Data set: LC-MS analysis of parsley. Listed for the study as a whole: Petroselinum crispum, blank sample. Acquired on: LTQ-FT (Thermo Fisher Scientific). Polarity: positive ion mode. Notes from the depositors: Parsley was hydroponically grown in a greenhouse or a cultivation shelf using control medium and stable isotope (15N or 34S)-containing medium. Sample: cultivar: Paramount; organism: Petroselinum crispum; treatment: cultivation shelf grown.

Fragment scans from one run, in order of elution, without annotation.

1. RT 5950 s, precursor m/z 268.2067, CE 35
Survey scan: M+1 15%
strong (>30%): 182.0437 196.1301 197.0805
medium (5-30%): 129.9843 168.1087 170.0539 183.0582 184.1339 198.1431 210.1203 211.1366 214.1953 238.1876 240.2422

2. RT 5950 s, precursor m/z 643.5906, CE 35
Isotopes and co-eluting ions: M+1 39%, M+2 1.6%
strong (>30%): 523.1153 626.3661 627.2915
medium (5-30%): 193.1755 210.8614 388.3214 440.1154 541.2449 572.4734 582.8406 601.3615 608.4959 609.5099 619.2296

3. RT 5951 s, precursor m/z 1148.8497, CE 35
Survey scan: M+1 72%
strong (>30%): 575.6680 851.5237 1113.2576 1113.9614 1130.6768
medium (5-30%): 421.2747 557.6260 683.7206 875.6378 887.6464 962.8530 1074.2859 1077.8542 1095.8047

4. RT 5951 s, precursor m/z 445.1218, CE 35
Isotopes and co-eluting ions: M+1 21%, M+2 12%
strong (>30%): 427.3717 428.3336 430.1602
medium (5-30%): 192.8316 199.2458 262.9762 325.0414 340.6895 353.3854 383.4178 389.3942 390.3600 401.4417 413.3979

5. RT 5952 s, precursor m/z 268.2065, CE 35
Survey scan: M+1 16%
strong (>30%): 182.0018 196.0370 197.0626
medium (5-30%): 130.0049 167.9993 170.0807 183.0919 184.1346 198.0810 210.0829 211.1397 214.1943 238.1551 240.2117

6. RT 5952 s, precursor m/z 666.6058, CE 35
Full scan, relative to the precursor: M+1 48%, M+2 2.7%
strong (>30%): 648.5417
medium (5-30%): 297.1740 329.1754 343.2473 462.1730 478.4266 501.5047 528.2979 561.4422 604.6761 605.2762 625.0811 647.7410 650.9282

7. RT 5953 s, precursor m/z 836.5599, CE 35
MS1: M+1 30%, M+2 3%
strong (>30%): 313.3692 337.2966 539.3455 563.2866 575.6246
medium (5-30%): 355.1591 444.4179 610.4642 800.9354 801.5635 817.6745 818.6895 819.4894
weak (<5%): 677.2755

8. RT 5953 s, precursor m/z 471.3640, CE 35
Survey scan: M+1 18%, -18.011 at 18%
strong (>30%): 331.3153 333.3723 345.3235 373.4211 443.4859 453.4131
medium (5-30%): 207.1774 219.0648 247.1195 257.2129 317.2725 332.3511 359.3851 387.4275

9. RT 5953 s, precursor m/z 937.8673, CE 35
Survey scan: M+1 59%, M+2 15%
strong (>30%): 417.2059 431.2088
medium (5-30%): 433.2670 435.1089 449.2595 669.2801 685.5720
weak (<5%): 695.4237

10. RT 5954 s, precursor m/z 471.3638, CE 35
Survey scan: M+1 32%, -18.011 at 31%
strong (>30%): 331.3006 333.3645 345.3573 359.2362 373.3999 443.4893 453.4098
medium (5-30%): 204.9467 233.1104 247.1861 257.2025 317.2434 332.3372 387.3712

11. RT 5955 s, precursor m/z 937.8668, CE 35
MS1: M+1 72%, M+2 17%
strong (>30%): 417.1361 431.1919
medium (5-30%): 433.2050 434.8927 449.2425 669.4504 685.5976
weak (<5%): 877.6317

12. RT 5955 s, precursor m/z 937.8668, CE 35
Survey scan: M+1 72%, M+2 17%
strong (>30%): 417.1334 431.1407
medium (5-30%): 418.2351 432.2851 433.1396 435.1869 449.2416 685.6478 686.7347
weak (<5%): 430.5287 669.3585

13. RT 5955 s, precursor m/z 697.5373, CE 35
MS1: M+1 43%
strong (>30%): 459.2761 529.5102 557.5125 558.4653 559.5128 571.5480 585.6586 599.5574 641.5268 669.6829 679.5886
medium (5-30%): 431.4594 543.4722 667.6293

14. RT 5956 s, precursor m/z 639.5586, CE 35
strong (>30%): 389.2399 407.0477 621.5513
medium (5-30%): 369.3287 371.2991 387.2903 406.3455 611.6308 620.9352
weak (<5%): 563.3988 581.3664

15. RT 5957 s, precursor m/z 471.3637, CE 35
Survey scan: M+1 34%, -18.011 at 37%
strong (>30%): 331.3137 333.3725 345.3947 359.3067 443.4549 453.3908
medium (5-30%): 219.1513 233.1190 247.1098 257.2476 261.2170 317.3736 372.8764 387.4274

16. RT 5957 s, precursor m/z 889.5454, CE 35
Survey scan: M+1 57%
strong (>30%): 551.3882 611.2952
medium (5-30%): 552.3854 612.3339 861.6760
weak (<5%): 862.6840

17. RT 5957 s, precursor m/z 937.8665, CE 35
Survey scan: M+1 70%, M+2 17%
strong (>30%): 417.2260 431.0573
medium (5-30%): 435.2625 449.2205 669.5102 685.5555
weak (<5%): 433.2222

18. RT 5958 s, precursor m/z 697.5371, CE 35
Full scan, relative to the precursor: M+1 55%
strong (>30%): 459.4369 557.4736 558.5248 559.4634 571.5498 585.5317 598.5767 599.6026 641.6430 669.6353 679.7226
medium (5-30%): 529.4888 543.5253 667.7114

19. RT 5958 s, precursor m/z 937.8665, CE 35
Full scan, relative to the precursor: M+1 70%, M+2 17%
strong (>30%): 417.1465 431.0303
medium (5-30%): 418.2430 432.0464 433.0438 435.1200 449.2726 669.3561 685.5977
weak (<5%): 436.2911

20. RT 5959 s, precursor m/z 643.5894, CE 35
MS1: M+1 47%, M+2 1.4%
strong (>30%): 405.4886 418.4960 432.3536 471.5357 503.4893 504.5616 516.3845 517.2740 531.5944 544.5627 545.6183 558.5286 559.5815 625.7468

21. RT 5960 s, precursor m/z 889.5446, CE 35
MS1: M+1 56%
strong (>30%): 551.4112 611.3223
medium (5-30%): 552.4183 612.3419 861.6955
weak (<5%): 862.7397

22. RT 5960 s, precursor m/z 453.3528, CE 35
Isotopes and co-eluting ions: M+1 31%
strong (>30%): 229.1206 243.1797 257.2528 313.2692 315.2651 327.2673 341.3104 355.2812 369.3424
medium (5-30%): 205.1974 215.1185 217.1418 271.2908 354.3482

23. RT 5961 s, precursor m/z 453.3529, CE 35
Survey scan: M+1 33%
strong (>30%): 229.1684 243.1853 257.2310 313.2289 315.3462 327.2998 341.2946 355.3253 369.3480
medium (5-30%): 215.1534 217.0854 255.1953 301.3183 354.4045

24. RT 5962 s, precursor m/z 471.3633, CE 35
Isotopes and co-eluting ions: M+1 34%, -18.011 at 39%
strong (>30%): 219.1505 233.2078 247.1536 331.2612 332.2636 333.3336 345.3531 359.3219 373.3569 374.3958 387.3692 443.4668 453.4560 454.4102

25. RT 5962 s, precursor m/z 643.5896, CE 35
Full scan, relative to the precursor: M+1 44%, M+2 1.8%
strong (>30%): 430.3596 432.4828 491.5600 501.7247 502.5771 505.5912 516.5088 517.5004 530.5491 543.5980 544.4879 545.5505 559.6342 625.5862

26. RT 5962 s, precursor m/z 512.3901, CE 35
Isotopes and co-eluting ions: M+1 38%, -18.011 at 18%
strong (>30%): 374.3685 484.4935 494.4634
medium (5-30%): 344.3409 372.3657 373.3260 386.4056 400.3901 413.3998 414.3876 453.4148 471.5661 481.9752 495.4999

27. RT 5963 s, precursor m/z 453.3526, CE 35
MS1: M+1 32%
strong (>30%): 229.1075 243.1380 257.1892 313.2273 315.3110 327.3721 341.2943 355.3146 369.3839
medium (5-30%): 205.1667 215.1670 217.0766 354.2919 383.3810

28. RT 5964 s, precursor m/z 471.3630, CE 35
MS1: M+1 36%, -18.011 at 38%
strong (>30%): 219.2657 233.2084 247.1717 331.3104 332.2635 333.2797 345.3426 359.3141 373.3535 387.4024 443.4543 453.4093 454.4779
medium (5-30%): 257.2260

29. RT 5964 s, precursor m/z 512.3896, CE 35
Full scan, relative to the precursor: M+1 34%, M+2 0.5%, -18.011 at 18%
strong (>30%): 374.3597 400.3801 471.4868 482.4637 484.5024 494.4516
medium (5-30%): 356.3294 372.3765 373.3185 386.3229 413.3879 414.3904 453.3846 495.4953

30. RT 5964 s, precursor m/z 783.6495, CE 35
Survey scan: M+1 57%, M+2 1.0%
strong (>30%): 453.5029 531.4632
medium (5-30%): 341.3400 355.3622 631.6146 633.7726 643.6066 644.6490 645.7106 657.6806 671.6589 684.6756 685.7027 765.7673

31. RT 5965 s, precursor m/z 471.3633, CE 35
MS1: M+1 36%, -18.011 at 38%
strong (>30%): 219.1199 247.1521 331.2911 332.2730 333.3129 345.3940 359.3060 373.2954 387.4464 443.5002 453.4579 454.5197
medium (5-30%): 334.2794 374.2995

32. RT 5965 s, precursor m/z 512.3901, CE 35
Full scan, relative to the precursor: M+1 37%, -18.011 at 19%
strong (>30%): 374.3420 470.4915 471.5253 482.5090 484.5091 494.5419
medium (5-30%): 356.3358 372.4259 373.3469 386.4081 400.3775 414.3826 453.3994 495.4777

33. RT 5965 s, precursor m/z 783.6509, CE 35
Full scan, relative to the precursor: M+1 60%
strong (>30%): 453.4628 643.6115
medium (5-30%): 355.4410 455.4875 531.5500 631.6752 633.7659 644.6233 645.6718 657.6343 671.6626 684.6790 685.6532 765.7535

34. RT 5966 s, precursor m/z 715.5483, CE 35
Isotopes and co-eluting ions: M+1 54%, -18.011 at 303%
strong (>30%): 697.6009
medium (5-30%): 545.5338 547.4933 559.5740 575.4410 576.5029 577.4836 589.5988 603.6388 617.6077 659.6625 669.8001 685.6329 687.6904

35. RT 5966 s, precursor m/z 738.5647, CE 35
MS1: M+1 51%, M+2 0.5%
strong (>30%): 500.4827 598.4548 599.4838 600.5369 612.6435 626.6811 638.6343 640.5701 682.7062 697.7209 708.7504 710.7116 720.6776
medium (5-30%): 639.6057

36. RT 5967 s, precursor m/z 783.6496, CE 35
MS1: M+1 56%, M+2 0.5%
strong (>30%): 453.4936 531.4648 671.6480
medium (5-30%): 355.3459 455.5590 633.6758 643.6296 644.6310 645.6418 657.5884 684.7872 685.6412 699.6373 765.6708

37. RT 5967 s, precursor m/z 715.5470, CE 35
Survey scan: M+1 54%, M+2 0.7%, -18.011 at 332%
strong (>30%): 697.6415
medium (5-30%): 557.5520 559.5969 575.4568 576.5067 577.6149 585.5040 589.5800 603.6339 617.7060 659.6946 669.6696 685.6882 687.7901

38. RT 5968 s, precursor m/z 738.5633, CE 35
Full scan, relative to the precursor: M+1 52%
strong (>30%): 584.5767 598.4926 599.4930 600.5470 612.6077 626.6224 639.5928 640.5522 682.7034 697.7640 708.6863 710.1898 710.8021 720.7026

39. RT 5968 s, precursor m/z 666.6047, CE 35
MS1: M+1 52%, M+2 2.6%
strong (>30%): 527.5086 528.5538 529.6302 541.5192 555.5256 568.5004 569.5984 625.5599 642.9168 649.5421
medium (5-30%): 455.4594 457.4860 554.5582 583.7577

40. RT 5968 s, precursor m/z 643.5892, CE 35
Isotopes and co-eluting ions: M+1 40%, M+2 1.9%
strong (>30%): 502.5188 503.5427 504.5275 505.5781 516.4841 529.3659 530.5147 531.4837 543.3985 544.5428 545.6320 625.5621
medium (5-30%): 404.4653 490.4391

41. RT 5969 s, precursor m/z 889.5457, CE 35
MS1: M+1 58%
strong (>30%): 551.3702 610.5693 611.3655
medium (5-30%): 550.3854 861.6640

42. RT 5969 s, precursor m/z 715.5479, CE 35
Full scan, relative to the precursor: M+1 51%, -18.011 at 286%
strong (>30%): 697.5895
medium (5-30%): 557.3322 575.5778 576.4466 577.5389 585.4300 589.5756 603.6767 616.5391 617.5458 659.6035 669.6721 685.6381 687.6497

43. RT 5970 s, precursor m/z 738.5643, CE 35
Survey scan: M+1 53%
strong (>30%): 500.4309 514.5121 598.6393 599.5432 600.5850 612.6922 626.5443 640.5340 682.7282 696.9092 697.7714 708.7488 710.7274 720.6566

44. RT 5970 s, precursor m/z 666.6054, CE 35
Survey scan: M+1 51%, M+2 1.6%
strong (>30%): 429.2930 527.6183 528.6168 529.6357 541.5954 569.5760 625.5279 649.6196
medium (5-30%): 389.3837 415.4767 417.3926 457.5446 555.6133 642.7856

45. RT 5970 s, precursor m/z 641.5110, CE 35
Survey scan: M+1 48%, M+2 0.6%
strong (>30%): 282.3186 389.3184 390.3287 403.4089 417.3657 501.4319 502.4821 503.5761 515.4357 529.4847 542.5176 543.5482 594.6701 622.5818

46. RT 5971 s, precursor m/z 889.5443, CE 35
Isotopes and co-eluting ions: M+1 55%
strong (>30%): 551.3851 611.3298
medium (5-30%): 550.5413 610.3248 861.6620

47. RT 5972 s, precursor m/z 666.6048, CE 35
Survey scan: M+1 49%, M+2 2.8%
strong (>30%): 527.5100 529.4555 569.6530 625.4714 649.4490
medium (5-30%): 389.2715 415.3058 469.4849 479.3718 528.5026 541.4005 555.4589 568.6699 643.0579

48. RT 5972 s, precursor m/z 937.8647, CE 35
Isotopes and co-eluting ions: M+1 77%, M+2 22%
strong (>30%): 417.1201 431.1208
medium (5-30%): 418.1993 432.1671 433.2056 435.2617 449.1888 685.6992 686.6949
weak (<5%): 669.5214

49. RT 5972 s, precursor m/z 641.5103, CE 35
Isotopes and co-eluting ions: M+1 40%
strong (>30%): 389.3131 390.3682 403.4210 407.3629 417.3506 501.5306 502.4803 503.4840 515.6069 529.5805 542.5063 543.4880 594.7453 622.5119

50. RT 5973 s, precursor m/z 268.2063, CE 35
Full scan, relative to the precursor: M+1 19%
strong (>30%): 182.1127 183.1327 196.0788 197.0913 268.2032
medium (5-30%): 130.0659 168.1235 170.1166 184.1273 198.1160 210.1333 211.1185 214.1664 266.2246

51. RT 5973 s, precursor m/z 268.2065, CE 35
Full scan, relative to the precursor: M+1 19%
strong (>30%): 182.0260 196.0438 197.0548
medium (5-30%): 129.9954 168.0614 170.1252 183.0842 184.0544 198.0707 210.0632 211.0630 214.1015 238.1957 268.2067

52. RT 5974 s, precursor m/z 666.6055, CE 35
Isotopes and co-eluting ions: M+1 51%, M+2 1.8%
strong (>30%): 648.5696
medium (5-30%): 187.9759 216.9762 335.6783 372.4134 407.4233 442.4258 529.5179 541.5660 554.3583 568.0918 620.5886 630.4346 634.4539

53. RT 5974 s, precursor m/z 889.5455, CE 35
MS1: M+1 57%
strong (>30%): 551.3969 610.5386 611.3768
medium (5-30%): 550.4070 861.6980
weak (<5%): 860.9501

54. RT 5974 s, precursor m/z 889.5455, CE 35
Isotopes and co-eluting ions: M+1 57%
strong (>30%): 551.3900 611.3073
medium (5-30%): 552.4368 612.3126 861.6605
weak (<5%): 862.7307

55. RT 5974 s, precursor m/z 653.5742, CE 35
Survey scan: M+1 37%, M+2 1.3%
strong (>30%): 383.3292 401.2575
medium (5-30%): 187.0428 201.0950 215.0585 233.1164 333.3034 355.3508 369.3812 371.3610 389.3117 406.9490 634.7319 635.5952

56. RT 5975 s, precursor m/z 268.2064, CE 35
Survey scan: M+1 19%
strong (>30%): 182.0419 196.0699 197.0849
medium (5-30%): 130.0445 168.0072 170.0933 183.0935 184.0815 198.0888 210.1016 211.1150 214.1622 238.1936 240.1567

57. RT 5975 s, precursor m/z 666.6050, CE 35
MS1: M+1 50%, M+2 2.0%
strong (>30%): 647.7144 648.6453
medium (5-30%): 413.3731 422.3342 440.4075 443.9274 469.3574 521.5204 526.6722 556.6999 606.7047 624.6119 646.4985 649.4623

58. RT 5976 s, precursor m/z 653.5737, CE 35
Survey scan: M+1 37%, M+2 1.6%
strong (>30%): 383.3748 401.2194
medium (5-30%): 201.0763 215.0497 219.0943 333.2633 355.3748 369.4343 371.3437 373.3201 389.3958 406.9689 634.6493 635.5489

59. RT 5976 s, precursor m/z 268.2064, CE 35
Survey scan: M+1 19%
strong (>30%): 182.0790 183.1478 196.1478 197.1397
medium (5-30%): 130.0714 168.1160 170.1173 184.0955 198.1128 210.1410 211.1048 214.1578 240.1976 266.2092

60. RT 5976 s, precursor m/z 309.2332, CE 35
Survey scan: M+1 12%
strong (>30%): 118.0234 192.1400
medium (5-30%): 130.0430 144.0791 194.0852 209.1033 210.0849 211.1768 223.1347 224.1505 268.2756 292.2573 294.3026 307.2876

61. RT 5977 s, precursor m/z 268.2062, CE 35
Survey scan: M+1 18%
strong (>30%): 182.0825 196.0687 197.0931
medium (5-30%): 130.0694 168.0970 170.1066 183.0987 184.0652 198.1031 210.0900 211.1299 214.1180 238.1522 240.1957

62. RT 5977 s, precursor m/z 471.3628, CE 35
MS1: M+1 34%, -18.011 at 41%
strong (>30%): 331.2812 333.2844 345.3951 359.4055 373.3195 443.4203 453.4710
medium (5-30%): 219.0850 233.2021 247.1253 257.1614 261.2580 317.3848 387.4407

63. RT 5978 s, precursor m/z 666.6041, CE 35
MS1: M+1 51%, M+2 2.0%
strong (>30%): 648.5534
medium (5-30%): 286.9903 336.3319 405.3859 412.9186 414.1479 494.4836 529.3128 555.3197 585.2697 609.4240 620.4195 634.0072 649.5516

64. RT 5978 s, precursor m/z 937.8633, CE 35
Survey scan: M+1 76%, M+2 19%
strong (>30%): 417.1912 431.2120
medium (5-30%): 433.1324 435.2313 449.2226 669.2949 685.6154

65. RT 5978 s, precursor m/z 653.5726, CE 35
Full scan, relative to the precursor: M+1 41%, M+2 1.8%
strong (>30%): 383.4072 401.2921 635.6989
medium (5-30%): 201.0854 215.1184 271.1368 341.2578 355.3003 369.3872 371.3532 373.1938 389.3503 406.8588 634.7745

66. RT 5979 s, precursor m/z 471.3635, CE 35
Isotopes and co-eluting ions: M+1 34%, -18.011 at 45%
strong (>30%): 233.0257 331.2860 333.3619 345.2775 359.3845 373.4213 443.4547 453.3882
medium (5-30%): 205.1621 219.1494 247.1652 317.2597 332.3913 387.4521

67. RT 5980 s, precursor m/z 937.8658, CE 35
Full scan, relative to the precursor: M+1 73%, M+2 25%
strong (>30%): 417.1775 431.1821
medium (5-30%): 433.2495 435.0975 449.0948 685.6062 919.9061
weak (<5%): 669.2294

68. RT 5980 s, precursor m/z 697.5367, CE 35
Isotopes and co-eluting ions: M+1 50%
strong (>30%): 557.4261 558.4544 559.5327 571.5516 585.4851 599.5790 641.5300 669.7476 679.6254
medium (5-30%): 459.3986 473.3889 529.5284 598.6225 667.5915

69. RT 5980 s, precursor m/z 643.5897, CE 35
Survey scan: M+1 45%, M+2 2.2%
strong (>30%): 626.4047 627.4103
medium (5-30%): 266.9165 301.3134 382.3837 459.1484 471.2601 472.8292 474.3151 505.2693 518.4568 531.2342 546.1863 608.4127

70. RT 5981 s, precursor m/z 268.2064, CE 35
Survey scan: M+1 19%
strong (>30%): 182.1167 183.1253 196.0733 197.0647
medium (5-30%): 130.0360 168.0799 170.0871 184.0914 198.0945 210.0236 211.1149 214.1762 240.2085 266.2876

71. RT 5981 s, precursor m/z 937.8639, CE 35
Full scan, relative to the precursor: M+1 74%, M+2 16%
strong (>30%): 417.1784 431.0535
medium (5-30%): 433.3021 435.2493 685.5618
weak (<5%): 669.2336 695.5357

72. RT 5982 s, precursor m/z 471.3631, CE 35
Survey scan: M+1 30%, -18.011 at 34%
strong (>30%): 247.1111 331.2005 333.3139 345.1999 359.2323 373.3790 453.4389
medium (5-30%): 219.1540 233.1772 257.2753 317.3269 343.3085 387.3466 441.3925

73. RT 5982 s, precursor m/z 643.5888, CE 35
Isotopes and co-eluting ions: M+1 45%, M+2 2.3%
strong (>30%): 388.4348 626.4154 627.4386
medium (5-30%): 356.3654 503.5984 504.4795 505.5344 545.5869 561.1450 573.6184 584.3200 597.7569 617.6465 628.1971

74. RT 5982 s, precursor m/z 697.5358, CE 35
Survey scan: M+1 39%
strong (>30%): 557.6932 559.4886 571.6246 598.5284 599.5892 641.6144 669.5723 679.6707
medium (5-30%): 431.4766 445.2191 459.5479 558.5339 585.5253 667.7583

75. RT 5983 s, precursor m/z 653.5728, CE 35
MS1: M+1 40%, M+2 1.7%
strong (>30%): 383.3124 401.1897 635.6066
medium (5-30%): 201.1402 215.1126 219.0100 333.2705 355.2212 369.3210 371.2310 384.3043 389.2347 407.1206 636.6163

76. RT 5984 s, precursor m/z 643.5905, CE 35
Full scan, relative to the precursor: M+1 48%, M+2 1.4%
strong (>30%): 409.1681 523.3520 626.6188 627.5001
medium (5-30%): 247.1732 336.3339 357.1921 474.4202 475.3865 493.2872 498.4567 597.6712 603.2364 609.4803

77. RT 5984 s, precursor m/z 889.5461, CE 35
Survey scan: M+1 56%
strong (>30%): 551.3911 552.3961 611.5622 612.4128
medium (5-30%): 553.3929 610.8404 613.3457 862.6491 863.7852

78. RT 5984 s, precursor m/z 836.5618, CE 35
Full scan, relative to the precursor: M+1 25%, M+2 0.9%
strong (>30%): 539.4241 575.5408 801.4350 818.4476
medium (5-30%): 337.3553 563.5059 602.2986 635.5136 636.4029 673.6913 800.2697 804.1492 817.6064 819.9626

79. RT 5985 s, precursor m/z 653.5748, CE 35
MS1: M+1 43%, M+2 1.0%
strong (>30%): 383.3048 384.3226 401.2394 635.6294
medium (5-30%): 201.0964 215.0607 218.9395 229.1765 333.3647 341.2321 369.3073 389.2333 406.8613 636.7000

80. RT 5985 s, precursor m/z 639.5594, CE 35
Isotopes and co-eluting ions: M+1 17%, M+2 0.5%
strong (>30%): 389.3633 407.0346 621.4966
medium (5-30%): 369.3358 371.3784 387.2471 563.2625 611.6369
weak (<5%): 406.2850 581.4621 603.5225

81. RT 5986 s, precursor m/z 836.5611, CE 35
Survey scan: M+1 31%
strong (>30%): 313.2842 539.3143 575.6286 801.4745 818.4860
medium (5-30%): 563.4632 581.3668 593.4474 635.7440 636.5667 777.6965 800.0803 817.5360 819.3849

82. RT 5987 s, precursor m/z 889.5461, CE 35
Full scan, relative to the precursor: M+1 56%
strong (>30%): 552.3672 611.4007 612.3250
medium (5-30%): 551.4070 553.3524 613.4132 862.6543 863.7602

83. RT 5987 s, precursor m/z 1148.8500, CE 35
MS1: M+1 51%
strong (>30%): 851.6178 1113.6750
medium (5-30%): 549.6810 575.6273 602.6262 641.5046 777.3265 875.0841 887.6539 1087.8599 1089.5247 1095.7987 1106.5132 1113.0723

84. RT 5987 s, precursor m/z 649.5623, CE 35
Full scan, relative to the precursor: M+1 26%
strong (>30%): 369.4087 575.6630 593.4024 631.5723
medium (5-30%): 245.3024 263.3008 323.3094 351.3359 368.7619 592.6992 613.6060
weak (<5%): 271.1084 311.2607 614.5381

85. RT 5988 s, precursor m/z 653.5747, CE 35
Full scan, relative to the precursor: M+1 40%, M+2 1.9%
strong (>30%): 201.1297 383.2666 384.4081 401.2631 635.6253 636.6214
medium (5-30%): 215.1202 219.0302 313.3522 355.3580 369.3447 371.2520 389.3530 407.1786

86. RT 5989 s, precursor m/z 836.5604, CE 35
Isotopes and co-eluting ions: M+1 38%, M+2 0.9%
strong (>30%): 313.3802 539.2847 563.3126 575.4928 801.4780
medium (5-30%): 337.3521 789.5156 800.6133 803.4857 817.6300 818.6065 819.7441
weak (<5%): 245.2599 539.8989

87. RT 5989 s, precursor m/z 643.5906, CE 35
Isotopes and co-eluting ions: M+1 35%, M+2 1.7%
strong (>30%): 471.3807 497.5284 598.2424 625.6346 626.5186
medium (5-30%): 429.4424 433.2924 509.2855 516.2789 544.4476 572.5432 594.2331 608.0022 624.9532

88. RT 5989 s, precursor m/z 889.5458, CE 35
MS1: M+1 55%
strong (>30%): 552.3448 611.3533 612.3456
medium (5-30%): 551.4066 553.3755 613.3207 862.6640 863.7521

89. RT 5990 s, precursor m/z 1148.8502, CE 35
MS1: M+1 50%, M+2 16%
strong (>30%): 575.7397 851.2975 875.3762 1113.6184
medium (5-30%): 355.1320 445.0378 623.6948 625.7701 851.9346 904.3098 945.0076 1030.3779 1095.5028 1130.0133

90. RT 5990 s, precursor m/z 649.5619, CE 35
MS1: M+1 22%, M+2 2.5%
strong (>30%): 369.3243 575.6508 593.2722
medium (5-30%): 263.3279 323.2446 351.1957 592.5308 631.5660 632.5070

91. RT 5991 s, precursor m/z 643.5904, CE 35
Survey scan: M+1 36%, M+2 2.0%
strong (>30%): 471.4088 625.5927
medium (5-30%): 283.2246 371.0642 479.4926 514.9067 565.1993 579.1219 594.1135 597.6544 599.4865 611.5695 624.9709 626.3818
